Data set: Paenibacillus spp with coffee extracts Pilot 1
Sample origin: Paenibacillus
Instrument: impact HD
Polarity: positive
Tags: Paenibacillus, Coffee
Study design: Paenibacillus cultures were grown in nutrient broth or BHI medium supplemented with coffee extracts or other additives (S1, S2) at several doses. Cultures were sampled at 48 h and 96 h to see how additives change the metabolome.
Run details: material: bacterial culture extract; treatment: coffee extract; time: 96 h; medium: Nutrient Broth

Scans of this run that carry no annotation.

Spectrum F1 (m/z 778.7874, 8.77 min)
493.321(0.090)
525.342(0.111)
554.369(0.129)
583.393(0.099)
641.934(0.120)
767.526(0.132)
767.774(0.177)
768.031(0.098)
777.137(0.087)
778.787(1.000)

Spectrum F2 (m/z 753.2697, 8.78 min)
88.073(0.171)
389.247(0.068)
493.321(0.069)
519.257(0.070)
554.359(0.066)
641.446(0.065)
685.438(1.000)
686.441(0.467)
687.443(0.138)
753.268(0.458)

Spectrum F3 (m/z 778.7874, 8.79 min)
493.325(0.121)
496.330(0.122)
583.390(0.111)
641.437(0.106)
670.456(0.105)
767.530(0.248)
767.783(0.204)
768.023(0.118)
775.283(0.108)
778.789(1.000)

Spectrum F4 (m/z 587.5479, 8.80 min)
64.934(0.042)
104.956(0.072)
176.040(0.073)
186.970(0.048)
196.968(0.036)
514.452(0.030)
519.260(0.210)
520.266(0.053)
585.532(0.236)
587.548(1.000)

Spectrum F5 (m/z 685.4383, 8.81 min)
685.438(1.000)

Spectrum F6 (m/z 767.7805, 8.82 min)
409.260(0.027)
438.282(0.037)
496.324(0.033)
525.346(0.025)
554.370(0.039)
612.411(0.027)
685.438(0.197)
686.442(0.085)
687.443(0.027)
767.780(1.000)

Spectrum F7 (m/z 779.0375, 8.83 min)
467.300(0.108)
641.435(0.149)
670.460(0.109)
767.525(0.205)
767.783(0.311)
768.033(0.280)
768.284(0.154)
777.125(0.147)
777.530(0.105)
779.038(1.000)

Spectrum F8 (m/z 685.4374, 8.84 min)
685.437(1.000)

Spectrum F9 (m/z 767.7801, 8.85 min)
102.091(0.031)
409.259(0.029)
438.282(0.032)
473.975(0.020)
525.345(0.023)
612.411(0.020)
641.434(0.024)
685.437(0.154)
686.443(0.055)
767.780(1.000)

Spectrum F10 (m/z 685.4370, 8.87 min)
685.436(1.000)

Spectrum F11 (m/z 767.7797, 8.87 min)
102.091(0.028)
435.280(0.021)
467.302(0.021)
496.324(0.029)
554.367(0.021)
612.414(0.025)
641.439(0.021)
685.437(0.145)
686.441(0.067)
767.778(1.000)

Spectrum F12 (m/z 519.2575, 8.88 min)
104.956(0.040)
123.084(0.160)
378.324(0.029)
444.375(0.085)
445.382(0.044)
446.396(0.058)
517.320(0.028)
517.355(0.030)
517.468(0.099)
519.257(1.000)

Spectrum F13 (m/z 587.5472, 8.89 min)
104.957(0.042)
123.085(0.037)
186.968(0.033)
519.257(0.187)
520.264(0.068)
585.534(0.217)
587.547(1.000)

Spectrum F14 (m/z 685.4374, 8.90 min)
519.261(0.006)
685.436(1.000)

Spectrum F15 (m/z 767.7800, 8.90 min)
102.091(0.028)
409.260(0.024)
438.279(0.029)
493.325(0.027)
496.324(0.021)
685.437(0.149)
686.440(0.073)
687.446(0.028)
753.520(0.025)
767.779(1.000)

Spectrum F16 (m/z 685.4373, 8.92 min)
685.436(1.000)

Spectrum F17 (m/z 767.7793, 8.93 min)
409.259(0.021)
493.323(0.018)
496.324(0.018)
525.346(0.024)
583.388(0.022)
612.917(0.021)
685.437(0.128)
686.440(0.045)
687.443(0.019)
767.778(1.000)

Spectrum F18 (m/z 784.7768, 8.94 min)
767.530(0.280)
767.779(0.391)
768.028(0.312)
768.283(0.224)
768.531(0.120)
782.038(0.622)
782.289(1.000)
782.541(0.980)
782.791(0.611)
783.041(0.336)

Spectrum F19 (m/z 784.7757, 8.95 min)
767.531(0.219)
767.780(0.315)
768.028(0.336)
768.279(0.194)
768.525(0.097)
782.037(0.559)
782.289(1.000)
782.541(0.874)
782.791(0.590)
783.043(0.282)

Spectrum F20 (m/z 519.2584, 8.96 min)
104.954(0.078)
123.083(0.137)
176.040(0.031)
444.379(0.126)
445.379(0.041)
446.392(0.053)
447.399(0.034)
517.376(0.036)
517.465(0.093)
519.257(1.000)

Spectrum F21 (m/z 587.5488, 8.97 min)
64.934(0.027)
104.956(0.052)
123.084(0.030)
176.040(0.055)
186.969(0.055)
514.454(0.028)
519.256(0.281)
520.263(0.095)
585.530(0.105)
587.547(1.000)

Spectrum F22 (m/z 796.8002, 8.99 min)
782.039(0.367)
782.291(0.512)
782.537(0.450)
782.791(0.379)
793.043(0.572)
793.295(0.790)
793.546(1.000)
793.801(0.554)
794.052(0.366)
796.797(0.781)

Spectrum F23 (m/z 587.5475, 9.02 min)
172.953(0.031)
176.041(0.045)
186.970(0.083)
196.970(0.039)
209.925(0.033)
519.258(0.201)
520.265(0.045)
547.897(0.028)
585.535(0.121)
587.547(1.000)

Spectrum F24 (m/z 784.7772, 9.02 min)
767.527(0.244)
767.777(0.404)
768.028(0.311)
768.283(0.186)
768.531(0.101)
782.036(0.564)
782.288(1.000)
782.539(0.919)
782.789(0.544)
783.042(0.268)

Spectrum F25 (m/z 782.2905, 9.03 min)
767.531(0.230)
767.778(0.412)
768.031(0.308)
768.280(0.196)
778.534(0.140)
778.785(0.276)
779.035(0.280)
779.287(0.165)
779.538(0.093)
782.288(1.000)

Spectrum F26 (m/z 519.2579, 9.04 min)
104.957(0.083)
123.084(0.115)
176.038(0.036)
184.864(0.033)
186.970(0.033)
378.324(0.032)
444.376(0.066)
446.393(0.053)
517.469(0.102)
519.258(1.000)

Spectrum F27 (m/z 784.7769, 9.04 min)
767.529(0.271)
767.781(0.439)
768.030(0.390)
768.281(0.300)
768.532(0.144)
782.039(0.593)
782.290(1.000)
782.539(0.922)
782.793(0.588)
783.044(0.274)

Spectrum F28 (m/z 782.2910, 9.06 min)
767.527(0.318)
767.781(0.437)
768.030(0.377)
768.283(0.223)
778.536(0.119)
778.787(0.266)
779.038(0.332)
779.289(0.208)
779.534(0.106)
782.292(1.000)

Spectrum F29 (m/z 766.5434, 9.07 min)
102.091(0.116)
409.256(0.110)
438.283(0.132)
467.297(0.120)
493.325(0.114)
519.258(0.110)
685.437(1.000)
686.441(0.443)
687.449(0.131)
728.495(0.105)

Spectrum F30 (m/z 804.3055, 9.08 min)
767.531(0.729)
767.783(1.000)
768.031(0.957)
768.284(0.624)
768.528(0.313)
782.040(0.503)
782.292(0.708)
782.542(0.600)
782.792(0.447)
804.303(0.892)

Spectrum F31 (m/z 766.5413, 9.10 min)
102.092(0.125)
467.301(0.137)
473.976(0.097)
493.330(0.094)
496.327(0.089)
525.351(0.081)
685.439(1.000)
686.440(0.289)
687.443(0.092)
728.496(0.089)

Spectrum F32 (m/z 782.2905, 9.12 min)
767.529(0.291)
767.779(0.539)
768.031(0.450)
768.284(0.317)
778.539(0.150)
778.787(0.394)
779.039(0.320)
779.284(0.199)
779.536(0.147)
782.292(1.000)

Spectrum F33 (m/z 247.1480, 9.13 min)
83.020(0.043)
107.027(0.130)
124.054(1.000)
125.056(0.114)
148.058(0.336)
165.087(0.141)
166.982(0.049)
184.866(0.059)

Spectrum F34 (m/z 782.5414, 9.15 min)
767.529(0.377)
767.781(0.616)
768.031(0.527)
768.280(0.303)
768.532(0.166)
778.789(0.264)
779.038(0.377)
779.289(0.256)
779.533(0.103)
782.542(1.000)

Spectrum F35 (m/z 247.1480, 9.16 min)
107.024(0.051)
124.053(1.000)
125.054(0.058)
148.057(0.280)
165.087(0.075)
184.864(0.135)

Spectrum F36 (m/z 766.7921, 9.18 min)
102.091(0.245)
351.215(0.186)
438.283(0.286)
447.291(0.166)
519.252(0.237)
670.458(0.273)
685.439(1.000)
686.441(0.485)
750.509(0.213)
765.014(0.199)

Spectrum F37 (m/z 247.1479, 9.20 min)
107.024(0.115)
124.054(1.000)
148.058(0.271)
165.086(0.079)
184.862(0.093)

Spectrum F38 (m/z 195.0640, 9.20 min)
83.020(0.149)
109.006(0.093)
110.036(0.232)
123.008(0.051)
138.036(1.000)
195.064(0.205)

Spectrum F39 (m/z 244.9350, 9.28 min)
80.907(0.118)
83.021(0.071)
104.957(0.047)
107.025(0.065)
124.054(1.000)
148.058(0.227)
165.085(0.076)
184.865(0.042)

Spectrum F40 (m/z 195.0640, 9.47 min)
70.915(0.072)
72.894(0.102)
83.021(0.071)
110.036(0.210)
123.010(0.118)
132.927(0.385)
138.035(1.000)
142.923(0.092)
150.939(0.319)
195.065(0.178)

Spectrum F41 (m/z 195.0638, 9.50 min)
70.915(0.140)
72.895(0.294)
110.036(0.146)
114.914(0.159)
132.927(1.000)
138.035(0.539)
142.924(0.292)
150.940(0.859)
155.945(0.154)
168.953(0.141)

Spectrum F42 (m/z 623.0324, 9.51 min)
331.942(0.155)
393.962(0.207)
413.969(0.159)
415.967(0.135)
455.981(0.186)
475.989(0.215)
477.985(0.363)
540.003(1.000)
558.013(0.321)
623.032(0.751)

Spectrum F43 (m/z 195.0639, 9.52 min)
70.915(0.161)
72.894(0.260)
110.037(0.129)
114.913(0.145)
132.926(1.000)
138.035(0.363)
142.924(0.246)
150.940(0.829)
155.946(0.137)
168.952(0.108)

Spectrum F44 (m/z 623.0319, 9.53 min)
331.941(0.125)
393.962(0.254)
413.969(0.163)
415.964(0.142)
455.982(0.219)
475.988(0.241)
477.984(0.425)
540.003(1.000)
558.016(0.346)
623.031(0.808)

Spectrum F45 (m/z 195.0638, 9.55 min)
70.915(0.164)
72.894(0.290)
90.909(0.132)
111.950(0.118)
114.913(0.132)
132.927(1.000)
138.035(0.382)
142.924(0.250)
150.940(0.896)
155.946(0.144)

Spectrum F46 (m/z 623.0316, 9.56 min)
331.942(0.118)
393.962(0.230)
413.969(0.127)
415.964(0.124)
455.982(0.206)
475.988(0.198)
477.984(0.344)
540.004(1.000)
558.014(0.310)
623.032(0.784)

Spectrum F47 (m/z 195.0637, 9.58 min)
70.915(0.182)
72.895(0.319)
111.949(0.129)
114.914(0.128)
132.927(1.000)
138.035(0.444)
142.924(0.263)
150.940(0.920)
155.945(0.121)
195.063(0.114)

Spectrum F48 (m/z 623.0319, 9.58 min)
331.942(0.133)
393.963(0.250)
413.969(0.164)
415.966(0.162)
455.981(0.217)
475.989(0.236)
477.984(0.407)
540.003(1.000)
558.014(0.342)
623.031(0.738)

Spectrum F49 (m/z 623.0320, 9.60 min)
331.940(0.137)
393.962(0.234)
413.970(0.144)
415.965(0.138)
455.982(0.206)
475.988(0.233)
477.984(0.385)
540.003(1.000)
558.015(0.345)
623.031(0.776)

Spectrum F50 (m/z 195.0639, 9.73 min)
70.915(0.155)
72.895(0.264)
110.036(0.258)
114.913(0.114)
123.010(0.155)
132.927(0.844)
138.035(1.000)
142.924(0.207)
150.940(0.748)
195.064(0.242)

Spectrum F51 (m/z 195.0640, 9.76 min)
70.915(0.113)
72.895(0.222)
110.036(0.219)
123.010(0.166)
132.927(0.648)
138.035(1.000)
142.924(0.147)
150.940(0.550)
155.945(0.077)
195.064(0.238)

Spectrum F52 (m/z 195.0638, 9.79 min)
70.915(0.118)
72.895(0.220)
83.020(0.086)
110.036(0.282)
123.010(0.137)
132.927(0.547)
138.035(1.000)
142.923(0.165)
150.940(0.491)
195.064(0.243)

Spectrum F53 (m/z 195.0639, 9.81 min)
70.915(0.091)
72.895(0.183)
110.036(0.280)
114.913(0.071)
123.009(0.159)
132.927(0.547)
138.035(1.000)
142.923(0.137)
150.940(0.438)
195.064(0.262)

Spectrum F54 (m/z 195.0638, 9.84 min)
70.915(0.096)
72.895(0.172)
83.020(0.078)
110.036(0.285)
123.009(0.178)
132.927(0.463)
138.035(1.000)
142.924(0.124)
150.940(0.391)
195.063(0.271)

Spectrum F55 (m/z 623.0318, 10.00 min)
331.942(0.146)
393.962(0.259)
413.969(0.161)
415.965(0.161)
455.982(0.216)
475.989(0.245)
477.984(0.414)
540.003(1.000)
558.014(0.323)
623.031(0.714)

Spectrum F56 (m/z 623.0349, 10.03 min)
331.943(0.153)
393.964(0.234)
413.971(0.167)
415.967(0.147)
455.985(0.194)
475.992(0.249)
477.987(0.388)
540.006(1.000)
558.017(0.309)
623.035(0.731)
